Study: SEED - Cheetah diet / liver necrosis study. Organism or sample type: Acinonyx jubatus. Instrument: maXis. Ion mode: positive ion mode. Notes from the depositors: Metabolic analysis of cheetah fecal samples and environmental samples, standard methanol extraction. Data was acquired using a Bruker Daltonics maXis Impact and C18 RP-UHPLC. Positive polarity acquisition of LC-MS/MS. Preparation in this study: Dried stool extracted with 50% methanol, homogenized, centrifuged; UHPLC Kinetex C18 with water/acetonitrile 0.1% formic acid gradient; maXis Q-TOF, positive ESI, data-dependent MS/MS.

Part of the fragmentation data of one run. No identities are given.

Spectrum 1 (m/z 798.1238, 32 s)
>30%: m/z 160.075; 177.102
5-30%: m/z 161.078; 178.105
<5%: m/z 132.043; 132.081; 159.091; 622.033

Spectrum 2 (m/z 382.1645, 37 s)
>30%: m/z 184.028; 202.038; 220.049
5-30%: m/z 84.960; 138.022; 156.033; 174.044; 185.030; 203.041; 283.095
<5%: m/z 140.068; 221.053; 284.099; 301.107

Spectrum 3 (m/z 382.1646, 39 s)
>30%: m/z 184.028; 202.039; 220.050
5-30%: m/z 84.960; 138.022; 140.067; 156.034; 174.043; 185.028; 203.041; 283.096; 301.104
<5%: m/z 120.079; 136.073; 192.056; 195.110; 255.111

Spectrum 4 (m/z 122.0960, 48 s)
>30%: m/z 77.039; 79.055; 103.054; 105.070
5-30%: m/z 78.042; 95.049; 104.058; 105.045; 106.073
<5%: m/z 80.057; 102.046; 106.048

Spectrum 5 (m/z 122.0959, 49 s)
>30%: m/z 77.039; 79.054; 103.054; 105.070
5-30%: m/z 78.042; 95.049; 104.058; 105.045; 106.073
<5%: m/z 80.058

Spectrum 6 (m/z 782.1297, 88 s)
>30%: m/z 144.080
5-30%: m/z 145.083; 161.107; 622.029
<5%: m/z 162.109; 623.032

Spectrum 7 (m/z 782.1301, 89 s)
>30%: m/z 144.080
5-30%: m/z 145.084; 161.107; 622.029
<5%: m/z 162.109

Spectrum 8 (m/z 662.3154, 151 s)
>30%: m/z 301.149; 398.202; 622.028
5-30%: m/z 70.066; 207.111; 212.107; 226.121; 235.108; 237.122; 251.100; 323.177; 399.206; 400.207; 662.316
<5%: m/z 252.131

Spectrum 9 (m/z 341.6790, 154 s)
>30%: m/z 86.096; 110.071
5-30%: m/z 83.060; 111.074; 141.066; 141.101; 187.109; 207.085; 221.103; 249.098; 252.109; 267.108; 306.117; 324.133
<5%: m/z 84.081; 95.062; 102.054; 120.053; 138.066; 156.075; 159.077; 166.087; 169.097; 181.105; 183.116; 187.069; 212.089; 215.139; 229.117; 235.082; 253.089; 254.094; 260.112; 261.095; 296.135; 325.133

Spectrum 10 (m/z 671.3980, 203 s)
>30%: m/z 227.102; 340.187; 459.245
5-30%: m/z 185.164; 199.108; 215.137; 228.105; 233.150; 341.188; 362.192; 441.232; 460.250; 552.330
<5%: m/z 70.066; 136.077; 157.133; 169.132; 197.132; 213.158; 243.133; 326.173; 343.199; 344.176; 359.195; 442.234; 453.272; 461.249; 623.026; 671.394

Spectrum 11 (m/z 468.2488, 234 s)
>30%: m/z 344.172
5-30%: m/z 241.129; 285.158; 343.165; 345.175; 465.278; 466.275; 468.249
<5%: m/z 110.068; 120.082; 170.094; 197.137; 205.098; 286.161; 302.139; 325.144; 346.193; 465.137

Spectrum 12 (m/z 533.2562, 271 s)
>30%: m/z 409.179; 410.181
5-30%: m/z 533.255
<5%: m/z 411.184
